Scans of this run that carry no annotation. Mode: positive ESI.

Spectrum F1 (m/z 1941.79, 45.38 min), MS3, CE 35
mass: [1691.795,1848.720,1893.255,1907.720,1914.153,1914.753,1924.629,1926.778,1929.337,1932.185]
y: [139,254,999,189,556,246,483,260,693,203]

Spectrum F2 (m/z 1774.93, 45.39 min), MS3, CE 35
mass: [1166.642,1530.831,1661.797,1713.121,1729.969,1739.776,1747.044,1755.076,1756.920,1758.031]
y: [164,229,349,168,188,475,659,393,874,999]

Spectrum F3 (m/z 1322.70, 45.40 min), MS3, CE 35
mass: [915.707,1060.634,1078.615,1159.630,1223.619,1277.576,1287.766,1294.677,1304.814,1305.637]
y: [220,379,465,588,201,309,270,999,953,503]

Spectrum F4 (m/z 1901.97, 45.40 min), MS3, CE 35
mass: [1486.577,1805.924,1829.929,1865.087,1882.610]
y: [124,76,97,999,52]

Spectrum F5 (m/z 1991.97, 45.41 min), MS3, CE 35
mass: [1838.033,1881.308,1911.518,1920.573,1940.523,1941.809,1954.617,1977.258,1981.435,1986.865]
y: [132,518,154,999,157,879,130,147,283,171]

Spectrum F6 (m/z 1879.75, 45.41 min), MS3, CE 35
mass: [1178.004,1489.528,1799.636,1807.764,1827.266,1832.284,1842.014,1850.125,1858.454,1869.364]
y: [419,291,321,507,264,761,315,999,371,410]

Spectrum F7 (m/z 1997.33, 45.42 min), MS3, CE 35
mass: [1852.542,1894.869,1945.480,1947.250,1948.421,1965.700,1979.691,1983.626,1990.152,1993.938]
y: [257,287,703,579,999,810,483,276,430,385]

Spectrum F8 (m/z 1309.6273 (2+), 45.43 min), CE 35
mass: [1102.859,1198.958,1207.561,1479.595,1900.895,1901.956,1912.242,1956.525,1982.359,1983.109]
y: [294,327,233,279,999,462,669,319,273,730]

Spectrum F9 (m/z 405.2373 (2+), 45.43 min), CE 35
mass: [200.117,227.962,341.383,382.683,396.598,469.353,582.469,583.416,644.591,705.514]
y: [179,289,58,51,231,146,999,44,61,69]

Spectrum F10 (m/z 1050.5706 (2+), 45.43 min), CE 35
mass: [326.266,778.540,879.318,888.234,919.787,1322.711,1323.814,1774.918,1775.910,1980.996]
y: [109,175,116,381,270,295,143,999,721,381]

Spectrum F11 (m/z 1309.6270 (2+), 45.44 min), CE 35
mass: [1093.813,1103.042,1479.669,1900.828,1901.865,1936.755,1975.368,1978.521,1981.863,1997.555]
y: [223,230,197,432,999,294,235,346,423,287]

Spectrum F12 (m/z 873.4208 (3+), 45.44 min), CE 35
mass: [1841.745,1858.653,1904.754,1930.479,1933.534,1946.269,1977.792,1979.769,1982.083,1990.281]
y: [193,551,999,272,414,394,297,440,336,215]

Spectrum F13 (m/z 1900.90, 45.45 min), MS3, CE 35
mass: [1679.148,1708.907,1790.912,1825.718,1836.698,1843.530,1845.234,1849.524,1862.353,1872.262]
y: [303,189,190,105,106,338,391,999,155,646]

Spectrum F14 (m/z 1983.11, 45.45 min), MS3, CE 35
mass: [1891.275,1898.368,1917.854,1918.922,1930.234,1932.826,1950.941,1959.419,1961.643,1966.133]
y: [999,181,308,129,130,319,173,186,789,307]

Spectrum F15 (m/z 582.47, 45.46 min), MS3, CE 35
mass: [253.243,270.228,313.227,389.217,400.270,417.414,435.444,452.424,547.463,565.470]
y: [693,726,280,199,396,356,999,231,593,242]

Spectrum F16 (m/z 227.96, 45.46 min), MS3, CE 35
mass: [200.026,211.038]
y: [999,143]

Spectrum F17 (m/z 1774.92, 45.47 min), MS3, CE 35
mass: [843.491,1060.392,1512.145,1512.920,1530.893,1731.748,1744.981,1747.002,1757.171,1758.037]
y: [148,197,141,183,242,125,135,999,899,913]

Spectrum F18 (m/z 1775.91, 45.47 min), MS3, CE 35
mass: [798.600,1060.525,1512.788,1645.867,1661.757,1739.917,1746.930,1756.786,1757.973,1758.774]
y: [129,100,195,125,184,101,595,383,999,181]

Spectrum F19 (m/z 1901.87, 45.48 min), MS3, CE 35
mass: [1468.374,1486.839,1689.958,1753.962,1813.007,1882.480,1883.116,1886.067,1891.005,1894.766]
y: [162,180,201,167,154,136,436,133,999,237]

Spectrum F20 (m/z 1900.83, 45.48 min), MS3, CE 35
mass: [1821.632,1828.724,1831.243,1850.354,1864.487,1876.792,1882.053,1888.418,1896.783,1898.491]
y: [467,858,171,171,875,999,433,470,221,412]

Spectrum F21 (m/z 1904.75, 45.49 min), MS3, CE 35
mass: [1715.199,1790.208,1819.432,1844.728,1856.329,1870.234,1874.640,1879.434,1891.322,1902.942]
y: [372,184,182,999,111,203,509,696,120,135]

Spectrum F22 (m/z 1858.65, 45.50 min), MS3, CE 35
mass: [909.173,1744.781,1784.112,1818.243,1821.215,1832.461,1836.806,1855.590]
y: [65,212,53,237,138,89,56,999]

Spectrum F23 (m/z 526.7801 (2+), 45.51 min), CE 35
mass: [313.237,469.382,471.280,509.163,518.242,582.460,695.549,740.489,809.560,887.559]
y: [394,519,276,275,520,688,229,999,675,575]

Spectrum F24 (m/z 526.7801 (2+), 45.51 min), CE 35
mass: [313.140,469.404,471.316,509.531,518.219,582.462,740.499,741.534,809.618,887.528]
y: [450,456,367,354,524,689,999,340,684,465]

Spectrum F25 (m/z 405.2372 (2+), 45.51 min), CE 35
mass: [200.118,228.073,341.390,388.096,396.703,469.441,582.451,583.445,644.474]
y: [180,246,53,41,223,118,999,43,65]

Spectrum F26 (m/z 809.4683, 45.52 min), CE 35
mass: [341.296,480.494,497.367,616.519,627.388,644.442,662.481,774.661,791.711,792.558]
y: [99,82,419,146,155,269,360,104,228,999]

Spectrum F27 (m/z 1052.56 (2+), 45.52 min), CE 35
mass: [740.500,809.572,859.528,887.560,905.689,1034.576,1035.610,1776.994,1777.978,1980.962]
y: [290,633,156,152,182,106,999,170,83,228]

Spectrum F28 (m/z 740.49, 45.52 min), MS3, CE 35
mass: [471.133,497.362,539.467,550.361,567.374,584.329,695.399,712.467,722.738,723.557]
y: [310,307,191,260,264,426,170,999,417,394]

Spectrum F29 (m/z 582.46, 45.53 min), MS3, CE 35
mass: [253.319,270.168,313.157,400.415,417.252,435.472,452.186,469.295,547.627,548.586]
y: [834,583,268,358,710,999,253,238,989,239]

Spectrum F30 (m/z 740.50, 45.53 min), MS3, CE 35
mass: [471.210,497.308,498.543,539.395,550.238,567.397,584.500,705.555,712.483,723.543]
y: [340,516,145,139,174,563,204,125,999,560]

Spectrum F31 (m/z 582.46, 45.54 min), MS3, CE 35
mass: [253.181,270.214,313.151,389.542,400.360,417.240,435.439,462.353,488.391,547.492]
y: [999,701,622,267,252,523,831,291,236,450]

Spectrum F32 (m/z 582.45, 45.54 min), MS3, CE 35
mass: [253.204,270.224,313.190,389.297,400.329,417.309,435.401,452.406,547.390,565.435]
y: [858,845,316,123,333,521,999,342,565,184]

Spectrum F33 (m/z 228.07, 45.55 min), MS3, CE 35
mass: [200.019]
y: [999]

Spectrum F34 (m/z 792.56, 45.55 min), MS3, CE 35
mass: [446.329,452.427,463.246,480.374,599.506,610.309,627.467,645.400,774.564,775.565]
y: [195,250,105,999,232,130,422,466,158,271]

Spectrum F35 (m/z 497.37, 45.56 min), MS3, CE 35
mass: [227.861,253.291,270.214,323.436,324.385,341.242,342.329,469.385,479.348,480.417]
y: [138,153,453,126,90,929,97,999,97,318]

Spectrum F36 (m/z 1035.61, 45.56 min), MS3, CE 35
mass: [454.175,522.187,723.547,792.599,809.679,842.518,870.388,888.635,1017.540,1018.688]
y: [294,157,668,220,697,239,330,574,417,999]

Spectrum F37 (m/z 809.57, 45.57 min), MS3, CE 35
mass: [341.334,469.391,497.453,616.419,627.496,644.469,662.582,774.376,791.805,792.678]
y: [150,145,342,252,221,355,456,126,173,999]

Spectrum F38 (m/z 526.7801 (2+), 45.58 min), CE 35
mass: [313.124,444.406,469.363,471.357,518.201,582.503,695.479,740.478,809.545,887.529]
y: [339,215,485,387,371,558,280,999,797,638]

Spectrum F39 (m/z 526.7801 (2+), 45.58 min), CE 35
mass: [313.189,469.357,471.305,518.251,582.427,740.485,741.475,809.574,887.520,888.586]
y: [447,475,386,660,714,999,384,638,557,293]

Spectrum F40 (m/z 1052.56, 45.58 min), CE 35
mass: [740.569,792.702,809.674,859.541,887.533,888.789,905.553,1017.555,1034.736,1035.634]
y: [244,62,553,143,170,63,245,92,191,999]

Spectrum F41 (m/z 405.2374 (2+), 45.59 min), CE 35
mass: [200.079,228.080,341.336,382.652,388.195,396.633,469.370,582.441,644.507,705.479]
y: [186,248,43,43,53,231,111,999,59,43]

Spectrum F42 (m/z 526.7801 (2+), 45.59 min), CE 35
mass: [469.348,518.315,519.013,582.525,583.611,740.485,741.518,809.577,810.497,887.561]
y: [579,701,512,646,489,999,808,577,755,509]

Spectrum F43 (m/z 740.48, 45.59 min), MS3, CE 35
mass: [454.315,471.177,497.481,539.375,550.302,567.297,584.277,712.502,722.394,723.378]
y: [114,350,551,107,116,332,201,999,250,702]

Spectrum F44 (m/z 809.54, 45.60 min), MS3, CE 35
mass: [323.467,341.359,497.374,565.231,616.336,644.546,662.501,774.617,791.430,792.636]
y: [147,115,528,109,284,353,433,185,158,999]

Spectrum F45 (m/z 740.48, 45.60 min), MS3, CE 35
mass: [454.266,471.331,497.387,550.254,567.320,584.344,610.440,712.474,722.632,723.576]
y: [216,511,245,210,171,303,170,999,269,934]

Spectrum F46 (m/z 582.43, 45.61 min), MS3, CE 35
mass: [253.287,270.329,400.102,400.985,417.424,435.334,469.200,547.303,548.504,565.408]
y: [999,514,728,298,643,973,290,668,265,451]

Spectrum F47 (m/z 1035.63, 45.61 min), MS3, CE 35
mass: [454.160,695.499,723.545,792.546,809.530,842.576,870.614,888.558,1017.754,1018.560]
y: [291,158,999,222,933,428,420,767,527,837]

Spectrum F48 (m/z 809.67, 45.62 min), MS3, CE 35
mass: [341.322,452.541,469.432,497.395,616.589,627.477,644.430,662.497,791.670,792.619]
y: [57,74,105,213,76,129,189,169,177,999]

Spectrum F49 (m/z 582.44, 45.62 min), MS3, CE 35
mass: [253.123,270.308,313.246,400.257,417.412,435.327,452.328,547.399,564.675,565.513]
y: [769,774,266,281,426,999,264,770,204,140]

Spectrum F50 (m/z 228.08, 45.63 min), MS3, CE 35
mass: [200.082,211.026]
y: [999,48]

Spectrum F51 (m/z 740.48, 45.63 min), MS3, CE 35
mass: [244.107,471.140,497.218,550.217,556.409,567.354,584.395,712.573,722.583,723.564]
y: [253,962,410,204,182,401,945,999,362,864]

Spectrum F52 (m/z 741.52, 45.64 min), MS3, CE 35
mass: [455.249,471.861,498.331,551.484,557.461,568.348,584.360,585.479,713.574,724.442]
y: [156,162,351,144,232,423,142,272,771,999]

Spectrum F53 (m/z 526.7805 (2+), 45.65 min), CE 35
mass: [244.114,313.184,469.398,471.251,518.149,582.460,695.591,740.461,809.625,887.504]
y: [209,301,481,276,418,606,212,999,651,522]

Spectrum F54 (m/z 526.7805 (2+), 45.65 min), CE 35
mass: [313.243,469.351,471.242,509.505,518.447,582.455,740.449,741.574,809.547,887.537]
y: [474,663,500,358,779,689,999,435,957,679]

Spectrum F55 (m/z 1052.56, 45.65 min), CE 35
mass: [723.455,740.539,809.576,859.711,870.553,887.502,905.528,1017.638,1034.762,1035.622]
y: [66,347,598,140,78,184,249,70,132,999]

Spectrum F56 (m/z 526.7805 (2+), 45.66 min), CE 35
mass: [471.264,518.236,519.074,582.469,740.537,741.494,809.552,810.560,887.577,888.554]
y: [408,419,496,499,999,581,492,529,560,438]

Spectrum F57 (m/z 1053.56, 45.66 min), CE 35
mass: [740.481,741.610,809.595,810.563,859.589,887.611,905.561,906.645,1035.646,1036.692]
y: [348,179,665,543,186,214,191,182,996,999]

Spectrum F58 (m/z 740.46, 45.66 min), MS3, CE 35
mass: [358.133,454.174,471.254,497.442,522.294,567.059,584.369,712.537,722.461,723.568]
y: [182,130,196,365,144,172,258,999,229,346]

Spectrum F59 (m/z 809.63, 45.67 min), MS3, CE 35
mass: [480.535,497.422,503.253,582.541,599.428,644.557,662.502,774.450,791.674,792.551]
y: [104,228,77,142,72,208,165,111,74,999]

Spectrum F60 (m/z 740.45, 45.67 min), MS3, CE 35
mass: [323.288,341.291,358.162,471.361,497.490,567.229,584.368,712.599,722.409,723.511]
y: [205,219,333,517,325,226,677,999,212,515]

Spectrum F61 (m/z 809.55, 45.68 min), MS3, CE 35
mass: [341.161,497.368,548.617,565.562,599.582,627.369,662.599,774.574,791.807,792.536]
y: [229,633,103,106,120,187,393,118,195,999]

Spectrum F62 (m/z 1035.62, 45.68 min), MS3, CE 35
mass: [454.166,723.508,792.364,809.598,842.679,870.438,888.549,1000.710,1017.509,1018.703]
y: [173,570,238,832,188,272,515,169,426,999]

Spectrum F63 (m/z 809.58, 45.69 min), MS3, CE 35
mass: [446.444,469.365,480.405,497.463,610.769,627.465,644.582,662.490,791.714,792.631]
y: [69,118,79,254,65,137,264,237,107,999]

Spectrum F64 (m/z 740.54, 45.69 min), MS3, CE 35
mass: [244.100,471.258,497.432,539.425,567.460,584.363,705.751,712.559,713.548,723.464]
y: [132,445,295,157,199,558,127,999,108,479]

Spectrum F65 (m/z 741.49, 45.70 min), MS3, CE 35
mass: [443.321,472.246,498.412,556.946,568.393,585.361,689.836,713.565,723.967,724.673]
y: [179,437,395,219,268,321,195,999,618,360]

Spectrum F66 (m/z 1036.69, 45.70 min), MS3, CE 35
mass: [455.251,724.405,793.600,810.535,843.525,871.379,889.577,1001.620,1018.504,1019.596]
y: [142,401,173,999,195,361,478,183,350,877]

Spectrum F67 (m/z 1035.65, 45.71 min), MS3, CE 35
mass: [341.051,453.773,723.430,792.631,809.643,842.654,870.416,888.576,1017.545,1018.596]
y: [252,207,910,279,911,294,359,399,328,999]

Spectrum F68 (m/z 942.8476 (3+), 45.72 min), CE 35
mass: [738.448,1907.209,1940.473,1942.491,1963.244,1966.577,1982.084,1982.740,1990.826,1994.401]
y: [166,521,165,260,280,220,385,252,999,314]

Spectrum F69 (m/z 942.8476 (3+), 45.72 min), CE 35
mass: [852.542,853.599,979.343,988.240,1307.000,1900.339,1983.290,1985.906,1986.602,1995.385]
y: [336,75,87,999,503,85,448,253,101,141]

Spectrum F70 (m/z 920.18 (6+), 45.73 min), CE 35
mass: [1930.166,1951.284,1959.301,1961.409,1962.612,1970.805,1973.521,1993.124,1995.644,1999.018]
y: [999,859,369,212,417,898,280,426,216,721]

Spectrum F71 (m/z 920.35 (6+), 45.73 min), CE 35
mass: [1891.527,1939.149,1966.798,1968.007,1972.401,1991.461,1992.545,1996.640,1997.450,1998.340]
y: [183,139,173,999,102,696,91,282,397,503]

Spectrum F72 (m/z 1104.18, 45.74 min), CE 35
mass: [677.298,840.435,855.545,895.759,968.125,981.927,983.102,1015.262,1032.473,1043.939]
y: [549,999,505,429,687,622,449,413,421,590]

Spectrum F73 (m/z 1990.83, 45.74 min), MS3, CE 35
mass: [1902.127,1915.996,1943.637,1954.333,1955.825,1958.111,1963.954,1967.773,1975.345,1977.506]
y: [144,999,225,205,257,150,235,173,96,122]

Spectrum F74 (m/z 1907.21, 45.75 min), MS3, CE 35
mass: [1731.697,1789.970,1816.844,1840.056,1849.210,1859.880,1873.135,1883.544,1885.562,1897.576]
y: [373,118,167,155,267,143,363,999,116,172]

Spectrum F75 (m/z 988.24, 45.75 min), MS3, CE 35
mass: [757.228,816.390,848.404,865.910,906.749,956.867,965.443,970.378,971.123,973.901]
y: [237,195,234,269,294,190,447,999,516,397]

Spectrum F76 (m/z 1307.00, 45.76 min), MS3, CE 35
mass: [1054.422,1166.486,1184.537,1193.665,1250.184,1267.184,1268.681,1284.553,1289.251,1292.682]
y: [283,184,223,410,383,316,411,699,999,366]

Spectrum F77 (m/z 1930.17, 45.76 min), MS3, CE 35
mass: [1768.421,1835.404,1855.039,1869.448,1877.112,1885.926,1900.503,1913.083,1914.500,1920.169]
y: [92,167,282,117,244,999,310,182,89,336]

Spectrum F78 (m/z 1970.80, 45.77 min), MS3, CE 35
mass: [1801.329,1883.626,1919.109,1929.241,1932.579,1948.013,1949.196,1954.671,1955.746,1957.358]
y: [511,228,403,224,367,226,999,249,317,290]

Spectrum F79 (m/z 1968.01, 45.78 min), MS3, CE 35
mass: [1837.975,1851.739,1868.324,1882.521,1905.848,1936.302,1938.104,1960.700,1962.972,1963.650]
y: [860,455,326,361,344,543,328,412,999,679]

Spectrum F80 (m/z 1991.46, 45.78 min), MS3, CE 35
mass: [1936.145,1939.555,1944.125,1952.628,1972.389,1975.834,1977.456,1983.276,1985.603,1987.307]
y: [221,67,175,110,62,118,176,367,999,87]

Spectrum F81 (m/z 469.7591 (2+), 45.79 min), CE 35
mass: [304.175,313.242,339.133,423.990,452.165,460.873,582.440,608.444,695.538,755.470]
y: [133,195,207,214,999,160,336,397,133,715]

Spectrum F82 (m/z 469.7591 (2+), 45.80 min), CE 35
mass: [313.195,339.065,424.014,452.114,453.119,460.974,582.433,608.433,755.425,756.517]
y: [195,394,205,999,222,285,306,335,548,185]

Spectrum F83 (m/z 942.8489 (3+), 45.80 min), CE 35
mass: [1887.049,1961.335,1967.763,1977.935,1982.613,1983.219,1990.536,1991.492,1992.314,1999.161]
y: [191,142,750,999,463,198,260,433,163,718]

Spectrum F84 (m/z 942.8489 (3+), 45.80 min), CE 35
mass: [852.536,988.340,1307.211,1955.323,1958.347,1975.557,1982.552,1987.319,1994.980,1997.477]
y: [292,999,283,307,295,150,170,333,154,159]

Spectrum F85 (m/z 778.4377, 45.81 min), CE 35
mass: [501.144,516.250,534.298,619.433,629.338,630.353,647.340,760.358]
y: [64,43,101,102,85,155,999,143]

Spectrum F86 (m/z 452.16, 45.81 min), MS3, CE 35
mass: [259.127,287.192,305.144,321.320,339.100,420.554,424.031,433.323,435.208,437.751]
y: [259,345,138,60,999,66,972,107,74,216]

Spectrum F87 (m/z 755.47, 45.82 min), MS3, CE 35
mass: [608.560,727.481]
y: [747,999]

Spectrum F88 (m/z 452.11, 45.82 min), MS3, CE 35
mass: [259.251,287.229,305.183,338.998,415.829,423.523,424.147,428.959,433.106,435.167]
y: [460,310,129,999,61,177,997,62,66,82]

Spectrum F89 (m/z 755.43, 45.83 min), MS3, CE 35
mass: [608.517,727.520]
y: [649,999]

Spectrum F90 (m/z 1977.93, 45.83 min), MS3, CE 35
mass: [1867.696,1921.197,1927.713,1930.800,1954.303,1955.324,1956.043,1964.700,1971.908,1975.616]
y: [246,448,615,755,240,999,652,851,432,247]

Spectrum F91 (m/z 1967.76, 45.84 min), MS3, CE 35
mass: [1858.966,1883.855,1916.851,1929.250,1936.802,1958.011,1960.403,1962.176,1964.079,1964.923]
y: [70,75,75,999,70,112,94,280,94,393]

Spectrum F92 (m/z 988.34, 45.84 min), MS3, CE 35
mass: [775.375,830.188,838.620,858.471,885.589,914.431,915.562,929.488,970.718,973.922]
y: [142,124,119,73,71,154,78,120,999,265]

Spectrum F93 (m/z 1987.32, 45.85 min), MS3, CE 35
mass: [1828.244,1887.277,1936.451,1941.365,1969.779,1975.922,1976.677,1981.591,1983.849,1985.235]
y: [92,184,130,70,648,420,620,189,102,999]

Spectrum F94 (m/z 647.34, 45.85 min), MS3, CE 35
mass: [277.032,484.380,499.168,500.615,501.336,516.198,534.274,619.390,629.398,630.338]
y: [392,163,316,178,557,466,293,952,744,999]

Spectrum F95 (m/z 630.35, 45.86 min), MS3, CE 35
mass: [388.449,471.290,472.682,499.207,500.930,501.666,517.120,584.119,602.219,612.243]
y: [165,221,325,999,384,204,165,244,310,741]

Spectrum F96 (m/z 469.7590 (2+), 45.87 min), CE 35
mass: [304.278,313.144,339.125,423.987,452.139,460.786,582.476,608.473,695.530,755.435]
y: [130,211,150,179,999,155,330,394,117,619]

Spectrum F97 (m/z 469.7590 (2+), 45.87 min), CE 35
mass: [313.153,339.104,424.013,452.138,453.277,460.939,582.470,608.441,755.515,756.537]
y: [195,172,185,999,228,372,333,396,546,191]

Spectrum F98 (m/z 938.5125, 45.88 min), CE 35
mass: [626.423,745.599,773.477,791.526,809.554,920.593,921.629]
y: [195,66,108,146,497,999,148]

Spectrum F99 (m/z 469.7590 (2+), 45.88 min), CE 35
mass: [452.192,453.169,460.804,461.446,582.484,583.505,608.453,609.470,755.454,756.450]
y: [999,440,254,303,259,208,280,238,320,439]

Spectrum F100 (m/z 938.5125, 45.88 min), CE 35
mass: [626.448,773.484,774.516,791.526,792.606,809.531,810.583,920.609,921.567,922.626]
y: [198,142,73,133,101,468,222,999,713,87]

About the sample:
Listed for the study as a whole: food metagenome, blank sample
Instrument: LTQ-FT (Thermo Fisher Scientific)
Sample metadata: organism: food metagenome; food: Cheeses (processed)
Dataset: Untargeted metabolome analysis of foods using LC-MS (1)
